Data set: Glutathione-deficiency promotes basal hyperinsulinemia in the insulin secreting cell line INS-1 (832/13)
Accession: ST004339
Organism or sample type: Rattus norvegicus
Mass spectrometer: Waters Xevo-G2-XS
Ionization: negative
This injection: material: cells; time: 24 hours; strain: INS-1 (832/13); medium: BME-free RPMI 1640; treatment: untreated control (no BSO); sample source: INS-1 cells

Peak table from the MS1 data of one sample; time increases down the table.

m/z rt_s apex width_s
520.216 378 9.7e3 3
507.215 378 6.8e3 2
499.216 378 8.5e4 2
415.142 378 6.4e4 3
399.154 378 6.3e4 3
188.055 378 5.7e4 2
388.121 378 4.6e4 3
498.211 378 4.2e4 2
391.123 378 2.5e4 3
385.133 378 1.5e4 2
390.120 378 1.5e4 3
571.237 378 1.4e4 3
497.210 378 1.0e4 3
570.232 378 8.6e3 2
458.189 378 7.9e3 3
397.147 378 7.7e3 3
229.082 378 6.5e3 3
352.146 378 8.8e4 3
411.163 378 3.6e4 3
127.050 378 2.2e4 8
457.155 378 2.1e4 3
351.141 378 1.9e4 3
414.137 378 1.4e4 4
387.118 378 1.3e4 4
289.103 378 7.8e3 3
309.117 378 6.7e3 4
413.376 378 6.6e3 2
317.081 378 6.2e3 3
398.149 379 3.0e4 3
410.158 379 6.1e3 3
308.118 379 3.9e4 3
620.242 379 1.2e4 3
259.093 379 1.2e4 8
525.154 379 8.6e3 3
596.191 379 3.2e4 3
619.242 379 6.7e3 3
545.216 379 6.4e3 3
255.232 379 6.1e3 8
222.098 380 3.2e4 3
506.158 380 2.3e4 3
386.117 380 1.5e4 3
348.090 380 1.2e4 3
620.247 380 1.1e4 4
301.071 380 1.0e4 4
434.138 380 8.5e3 2
314.095 380 7.7e3 2
555.166 380 4.0e4 2
465.131 380 9.6e3 2
345.093 380 6.3e3 3
248.970 381 8.7e3 6
376.101 381 2.6e4 8
293.099 381 1.9e4 3
504.185 381 6.4e3 3
641.244 381 6.0e3 2
176.055 382 2.4e4 5
435.123 382 2.3e4 4
104.034 382 1.2e4 5
324.092 382 1.0e4 3
642.246 382 8.1e3 2
286.061 382 6.0e3 9
287.094 382 7.8e4 2
280.101 382 6.3e4 3
168.027 382 4.9e4 5
318.074 382 4.8e4 2
281.106 382 2.2e4 2
245.076 382 1.6e4 2
466.171 382 1.2e4 3
299.099 382 6.5e3 2
405.112 382 6.2e3 3
500.197 382 4.6e4 2
380.059 382 4.5e4 5
337.061 382 2.4e4 3
359.045 382 1.2e4 3
251.097 382 9.4e3 2
244.064 382 7.2e3 3
586.176 382 3.0e4 3
101.023 382 5.8e3 7
146.846 383 4.5e4 2
151.061 383 3.6e4 3
128.296 383 2.8e4 2
146.381 383 1.9e4 2
241.083 383 1.4e4 3
133.050 383 1.2e4 3
572.077 383 1.1e4 3
304.060 383 1.0e4 3
331.057 383 7.3e3 3
445.369 383 2.9e4 2
596.204 383 2.0e4 3
265.109 383 1.6e4 3
401.203 383 8.3e3 1
350.055 383 7.7e3 2
186.076 383 6.7e3 3
427.146 383 6.5e3 3
150.058 383 6.0e3 3
290.088 383 8.5e4 2
144.067 383 5.0e4 2
126.054 383 2.0e4 2
200.056 383 1.6e4 3
349.071 383 1.6e4 3
325.183 383 1.2e4 10
